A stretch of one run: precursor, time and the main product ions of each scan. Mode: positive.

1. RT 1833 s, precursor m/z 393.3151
149.0232 : 4451 | 150.0267 : 2155 |
167.0337 : 1620 | 204.2501 : 5366 |
269.1908 : 1401 | 273.8174 : 1523 |
280.1617 : 1920 | 309.2205 : 2559 |
335.2709 : 1508 | 375.3035 : 10000

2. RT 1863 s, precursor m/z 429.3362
204.2514 : 1881 | 273.8175 : 2336 |
285.1842 : 1438 | 287.1997 : 3994 |
303.1949 : 752 | 305.2102 : 1343 |
365.3173 : 596 | 383.3297 : 2529 |
393.3141 : 1837 | 411.3245 : 10000

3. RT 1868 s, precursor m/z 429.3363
204.2501 : 3347 | 273.8179 : 4717 |
284.0775 : 860 | 285.1838 : 1018 |
287.1999 : 4321 | 305.2104 : 1339 |
329.1333 : 1044 | 383.3301 : 2515 |
393.3140 : 1838 | 411.3250 : 10000

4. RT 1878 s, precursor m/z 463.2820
204.2533 : 908 | 273.8185 : 1177 |
284.0792 : 228 | 336.3260 : 400 |
355.2244 : 10000 | 356.2278 : 2179 |
373.2337 : 259 | 396.2509 : 803

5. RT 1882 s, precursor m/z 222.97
87.8749 : 727 | 98.9842 : 978 |
112.0019 : 656 | 124.9999 : 1600 |
135.0769 : 810 | 160.9767 : 10000 |
176.0541 : 865 | 199.1135 : 933 |
204.1672 : 1212 | 204.2524 : 5049

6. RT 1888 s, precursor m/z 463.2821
204.2502 : 1007 | 273.8177 : 1267 |
284.0773 : 250 | 355.2235 : 10000 |
356.2269 : 2009 | 373.2349 : 343 |
396.2494 : 879

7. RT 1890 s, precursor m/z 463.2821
204.2493 : 1379 | 252.0040 : 235 |
273.8177 : 1752 | 284.0780 : 314 |
329.1451 : 255 | 355.2234 : 10000 |
356.2268 : 1891 | 373.2328 : 291 |
396.2505 : 640 | 448.0038 : 247

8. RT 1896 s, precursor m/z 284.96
124.9997 : 1560 | 160.9762 : 1444 |
186.9920 : 2544 | 204.1642 : 496 |
204.2492 : 2317 | 222.9684 : 10000 |
252.0036 : 399 | 264.1017 : 441 |
265.8334 : 411 | 273.8181 : 3088

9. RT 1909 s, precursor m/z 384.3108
204.2521 : 1068 | 273.8178 : 1381 |
284.0779 : 302 | 326.3040 : 381 |
336.2889 : 292 | 338.3056 : 268 |
338.3410 : 5771 | 354.2996 : 433 |
356.3150 : 10000 | 357.3186 : 1940

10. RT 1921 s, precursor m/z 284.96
124.9997 : 1043 | 160.9764 : 1255 |
186.9917 : 3096 | 199.1144 : 729 |
204.1671 : 793 | 204.2520 : 3047 |
222.9683 : 10000 | 252.0028 : 731 |
264.1033 : 740 | 273.8175 : 4126

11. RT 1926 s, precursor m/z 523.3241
204.2535 : 449 | 273.8177 : 607 |
365.2652 : 2437 | 366.2687 : 375 |
403.2808 : 912 | 404.2846 : 278 |
463.3018 : 10000 | 464.3048 : 2256

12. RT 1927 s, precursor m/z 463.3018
204.2516 : 1057 | 264.1031 : 217 |
273.8177 : 1321 | 284.0777 : 215 |
305.2439 : 275 | 381.2986 : 1229 |
382.3006 : 241 | 403.2806 : 10000 |
404.2841 : 2079 | 447.9947 : 239

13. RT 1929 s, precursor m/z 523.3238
204.2516 : 316 | 365.2649 : 2400 |
366.2684 : 494 | 403.2808 : 1058 |
404.2840 : 227 | 463.3015 : 10000 |
464.3048 : 2354

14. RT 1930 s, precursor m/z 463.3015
204.2547 : 777 | 273.8174 : 1121 |
284.0768 : 262 | 305.2435 : 256 |
381.2989 : 1030 | 403.2803 : 10000 |
404.2838 : 1969 | 447.9888 : 260

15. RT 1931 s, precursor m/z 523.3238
204.2532 : 400 | 273.8176 : 515 |
365.2649 : 2483 | 366.2682 : 430 |
381.2989 : 219 | 403.2803 : 884 |
463.3013 : 10000 | 464.3048 : 2739 |
465.3071 : 412

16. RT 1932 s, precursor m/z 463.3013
204.2524 : 1333 | 264.1045 : 257 |
273.8176 : 1680 | 284.0764 : 341 |
329.1459 : 218 | 381.2992 : 1074 |
403.2805 : 10000 | 404.2842 : 2255 |
448.0050 : 267

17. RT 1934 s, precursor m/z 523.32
204.2520 : 598 | 273.8176 : 783 |
365.2652 : 2411 | 366.2685 : 441 |
403.2809 : 841 | 404.2839 : 208 |
463.3016 : 10000 | 464.3054 : 2369

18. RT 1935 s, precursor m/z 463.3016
199.1104 : 501 | 204.2472 : 703 |
204.2547 : 2020 | 273.8176 : 3235 |
284.0772 : 616 | 305.2430 : 450 |
381.2990 : 651 | 382.3057 : 362 |
403.2806 : 10000 | 404.2839 : 2288

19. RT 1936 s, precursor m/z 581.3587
204.2531 : 5020 | 213.0665 : 4402 |
264.1039 : 1142 | 269.0561 : 5513 |
273.8175 : 6899 | 284.0785 : 1255 |
295.1097 : 1086 | 325.1183 : 10000 |
562.3500 : 4294 | 563.3528 : 2108

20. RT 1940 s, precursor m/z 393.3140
173.0960 : 3074 | 175.1114 : 10000 |
204.2444 : 1833 | 204.2539 : 4497 |
213.1271 : 1746 | 215.1423 : 2123 |
264.1037 : 1459 | 267.1737 : 1945 |
269.1878 : 1138 | 273.8178 : 6646

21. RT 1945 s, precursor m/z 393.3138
173.0957 : 3442 | 175.1112 : 10000 |
201.1270 : 1281 | 204.2547 : 2013 |
213.1268 : 1514 | 215.1423 : 1479 |
227.1428 : 1072 | 267.1733 : 1967 |
269.1889 : 1195 | 273.8175 : 3118

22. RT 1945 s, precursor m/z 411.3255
173.0957 : 639 | 191.1062 : 2666 |
213.1266 : 461 | 215.1425 : 853 |
231.1372 : 593 | 267.1734 : 577 |
273.8173 : 547 | 323.2354 : 410 |
393.3138 : 10000 | 394.3172 : 3052

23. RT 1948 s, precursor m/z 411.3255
173.0959 : 610 | 175.1112 : 427 |
191.1063 : 2358 | 204.2550 : 700 |
215.1428 : 873 | 231.1378 : 468 |
267.1733 : 526 | 273.8176 : 805 |
393.3141 : 10000 | 394.3176 : 1807

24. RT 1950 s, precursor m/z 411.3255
173.0960 : 792 | 191.1064 : 2441 |
204.2525 : 934 | 215.1427 : 911 |
231.1374 : 775 | 273.8177 : 1215 |
301.1405 : 554 | 323.2364 : 398 |
393.3141 : 10000 | 394.3176 : 3232

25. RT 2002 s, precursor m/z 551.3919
204.2560 : 318 | 215.0156 : 341 |
273.8176 : 403 | 327.1403 : 2362 |
328.1439 : 334 | 439.2650 : 10000 |
440.2686 : 1924

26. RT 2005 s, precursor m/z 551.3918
204.2542 : 264 | 215.0157 : 355 |
273.8178 : 318 | 327.1404 : 2622 |
328.1435 : 349 | 439.2652 : 10000 |
440.2687 : 1840 | 480.2911 : 218

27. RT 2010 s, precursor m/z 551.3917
204.2578 : 200 | 215.0157 : 365 |
273.8177 : 257 | 327.1403 : 2527 |
328.1434 : 302 | 439.2649 : 10000 |
440.2684 : 1770

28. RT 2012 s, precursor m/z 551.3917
215.0157 : 316 | 273.8175 : 273 |
327.1404 : 2346 | 328.1436 : 375 |
439.2650 : 10000 | 440.2686 : 2272 |
441.2715 : 223

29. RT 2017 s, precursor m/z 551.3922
204.2579 : 231 | 215.0157 : 280 |
273.8175 : 282 | 327.1401 : 2365 |
328.1439 : 338 | 439.2647 : 10000 |
440.2682 : 2288 | 441.2715 : 205 |
480.2916 : 201

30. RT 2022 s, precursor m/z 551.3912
204.2558 : 326 | 215.0157 : 261 |
273.8175 : 386 | 327.1402 : 2495 |
328.1437 : 302 | 439.2648 : 10000 |
440.2683 : 2423 | 441.2711 : 301 |
480.2916 : 206

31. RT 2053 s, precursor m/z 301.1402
171.0052 : 2808 | 189.0154 : 10000 |
204.2555 : 4827 | 252.0082 : 833 |
272.2783 : 1036 | 272.2970 : 810 |
272.3402 : 952 | 272.7727 : 927 |
273.8179 : 1032 | 284.0790 : 835

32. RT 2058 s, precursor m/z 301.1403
112.0179 : 917 | 171.0048 : 1870 |
189.0155 : 10000 | 199.1175 : 811 |
204.1766 : 1105 | 204.2607 : 5210 |
264.1031 : 1102 | 265.8658 : 718 |
273.8177 : 7036 | 284.0791 : 1270

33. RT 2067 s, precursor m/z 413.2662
189.0150 : 634 | 204.1741 : 498 |
204.2597 : 2742 | 252.0180 : 437 |
265.8721 : 454 | 273.8178 : 3325 |
284.0778 : 607 | 301.1401 : 10000 |
302.1440 : 1509 | 329.1653 : 432

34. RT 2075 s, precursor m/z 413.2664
204.1771 : 891 | 204.2607 : 5107 |
252.0194 : 909 | 264.1044 : 1033 |
265.7034 : 732 | 273.8176 : 6074 |
284.0768 : 1444 | 301.1399 : 10000 |
302.1443 : 901 | 329.1701 : 964

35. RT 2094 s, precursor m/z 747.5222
204.2620 : 4404 | 252.0241 : 953 |
273.8171 : 5537 | 284.0786 : 1007 |
329.1768 : 1176 | 448.0453 : 1139 |
463.2495 : 10000 | 464.2544 : 1965 |
645.1823 : 1038 | 747.5184 : 4641

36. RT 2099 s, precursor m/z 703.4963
204.1801 : 756 | 273.8173 : 4814 |
284.0766 : 773 | 375.1969 : 771 |
419.2237 : 10000 | 420.2258 : 1411 |
615.4427 : 981 | 645.1844 : 941 |
651.9534 : 815 | 703.4930 : 3240

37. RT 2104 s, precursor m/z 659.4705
204.1798 : 803 | 264.1035 : 717 |
273.8174 : 4954 | 284.0782 : 754 |
329.1734 : 705 | 375.1974 : 10000 |
376.2018 : 1109 | 448.0427 : 952 |
645.1804 : 1005 | 659.4680 : 1931

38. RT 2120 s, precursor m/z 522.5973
204.1771 : 701 | 204.2621 : 3562 |
270.3147 : 8755 | 271.3182 : 1368 |
273.8176 : 4622 | 284.0784 : 778 |
298.3459 : 10000 | 299.3494 : 2045 |
463.3011 : 2146 | 505.4095 : 1003

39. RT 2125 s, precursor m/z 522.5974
199.1343 : 583 | 204.1799 : 645 |
270.3146 : 7485 | 271.3180 : 1009 |
273.8202 : 3569 | 298.3457 : 10000 |
299.3491 : 1304 | 329.1793 : 633 |
463.3018 : 1260 | 505.4044 : 605

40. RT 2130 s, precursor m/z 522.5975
252.0250 : 828 | 264.1037 : 1005 |
270.3148 : 6929 | 271.3180 : 1431 |
273.8175 : 5635 | 284.0779 : 882 |
298.3458 : 10000 | 299.3491 : 1428 |
448.0442 : 883 | 463.3014 : 2162

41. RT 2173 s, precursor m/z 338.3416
163.1478 : 451 | 226.2160 : 520 |
240.2318 : 465 | 254.2464 : 585 |
273.8176 : 2271 | 282.2785 : 519 |
303.3038 : 6694 | 304.3076 : 1055 |
321.3142 : 10000 | 322.3181 : 1354

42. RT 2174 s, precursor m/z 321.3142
200.8783 : 746 | 204.2604 : 2607 |
252.0051 : 1074 | 252.0640 : 825 |
264.1037 : 1283 | 265.7815 : 866 |
269.9815 : 938 | 273.8175 : 7363 |
284.0776 : 1121 | 303.3037 : 10000

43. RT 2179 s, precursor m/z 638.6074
204.1807 : 680 | 264.1035 : 423 |
265.9042 : 459 | 273.8173 : 3464 |
283.2621 : 7339 | 284.0776 : 572 |
284.2660 : 952 | 311.2934 : 10000 |
312.2967 : 1429 | 329.1638 : 474

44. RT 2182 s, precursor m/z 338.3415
204.2618 : 1073 | 212.2002 : 410 |
240.2309 : 488 | 254.2469 : 525 |
268.2632 : 569 | 282.2780 : 407 |
303.3035 : 6191 | 304.3071 : 576 |
321.3139 : 10000 | 322.3175 : 625

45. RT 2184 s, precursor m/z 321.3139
199.1279 : 690 | 204.1831 : 991 |
204.2448 : 860 | 204.2574 : 1355 |
252.0216 : 724 | 273.8176 : 5918 |
284.0764 : 1064 | 300.9401 : 793 |
303.3036 : 10000 | 313.6772 : 576

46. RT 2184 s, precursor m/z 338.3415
204.2628 : 1646 | 226.2158 : 488 |
240.2306 : 554 | 254.2469 : 507 |
273.8174 : 2021 | 282.2780 : 581 |
303.3035 : 6626 | 304.3068 : 1909 |
321.3138 : 10000 | 322.3175 : 2712

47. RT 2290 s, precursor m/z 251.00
59.0527 : 414 | 75.0282 : 399 |
98.9842 : 7744 | 112.0181 : 406 |
137.1669 : 419 | 174.9920 : 10000 |
175.0624 : 409 | 199.1434 : 421 |
203.0980 : 457 | 204.1819 : 753

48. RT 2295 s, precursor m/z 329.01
98.9842 : 1110 | 174.9921 : 3069 |
176.9890 : 1609 | 204.1822 : 273 |
250.9999 : 5049 | 252.0033 : 745 |
252.9969 : 10000 | 273.8179 : 1534 |
284.0770 : 240 | 305.8993 : 518

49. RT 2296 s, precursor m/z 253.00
98.9842 : 10000 | 116.9943 : 793 |
124.0414 : 624 | 124.0751 : 665 |
132.0796 : 615 | 164.2075 : 672 |
174.9920 : 6328 | 176.9890 : 5493 |
199.1434 : 888 | 245.8065 : 690

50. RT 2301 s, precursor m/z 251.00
60.0009 : 278 | 98.9843 : 7207 |
142.8457 : 290 | 174.9922 : 10000 |
193.0027 : 359 | 195.0912 : 362 |
199.1439 : 505 | 223.0964 : 369 |
226.9320 : 308 | 232.9178 : 311

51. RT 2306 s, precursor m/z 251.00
81.0081 : 299 | 81.0907 : 309 |
98.9843 : 7856 | 111.0898 : 275 |
172.9906 : 344 | 174.9922 : 10000 |
193.0026 : 383 | 202.0375 : 342 |
204.1832 : 417 | 230.1595 : 276

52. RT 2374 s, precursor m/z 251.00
98.9842 : 6943 | 112.0058 : 250 |
133.8597 : 204 | 139.0335 : 214 |
157.0725 : 204 | 169.9296 : 216 |
174.9920 : 10000 | 199.1202 : 257 |
204.1771 : 340 | 204.2629 : 1689

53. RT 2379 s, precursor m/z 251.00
74.9661 : 242 | 77.0627 : 223 |
98.9844 : 7173 | 101.9293 : 226 |
174.9923 : 10000 | 177.2119 : 234 |
204.1780 : 390 | 204.2628 : 1862 |
217.9343 : 236 | 248.2776 : 219

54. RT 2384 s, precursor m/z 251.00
86.0652 : 205 | 90.9749 : 215 |
98.9843 : 7041 | 174.9921 : 10000 |
193.0028 : 315 | 199.1264 : 378 |
204.1776 : 427 | 204.2618 : 1805 |
238.8991 : 208 | 238.9431 : 216

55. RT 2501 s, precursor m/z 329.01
98.9843 : 1332 | 174.9921 : 3193 |
176.9890 : 1506 | 251.0000 : 5088 |
252.0032 : 631 | 252.9969 : 10000 |
273.8183 : 853

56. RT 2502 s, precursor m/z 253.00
85.0614 : 348 | 98.9843 : 10000 |
103.9470 : 364 | 149.8564 : 372 |
171.0117 : 359 | 174.9922 : 6133 |
176.9892 : 7021 | 198.0248 : 347 |
199.1377 : 356 | 240.0517 : 396

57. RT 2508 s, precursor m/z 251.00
98.9843 : 7036 | 174.9922 : 10000 |
193.0027 : 239 | 199.1287 : 231 |
204.1814 : 237

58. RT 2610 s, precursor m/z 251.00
98.9842 : 7554 | 174.9920 : 10000 |
180.9682 : 208 | 193.0023 : 237 |
199.1196 : 394 | 204.1831 : 291 |
216.0201 : 308

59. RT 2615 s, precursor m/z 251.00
98.9843 : 7241 | 158.1717 : 217 |
174.9922 : 10000 | 176.8581 : 213 |
199.1164 : 216 | 204.1808 : 284 |
216.0185 : 217

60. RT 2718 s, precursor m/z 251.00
79.8857 : 205 | 86.9787 : 237 |
98.9842 : 8174 | 174.9920 : 10000 |
183.0240 : 205 | 199.0966 : 399 |
204.1775 : 425 | 204.2628 : 1584 |
216.0186 : 331

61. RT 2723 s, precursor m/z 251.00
94.0713 : 209 | 98.9843 : 7661 |
137.0932 : 204 | 156.0538 : 257 |
174.9922 : 10000 | 193.0026 : 216 |
204.1783 : 356 | 236.8956 : 204

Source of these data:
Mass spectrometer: LTQ Orbitrap
Sample: run type: medium control; medium: ISP-2 broth with sea salt; method: LTQ Orbitrap positive mode
Data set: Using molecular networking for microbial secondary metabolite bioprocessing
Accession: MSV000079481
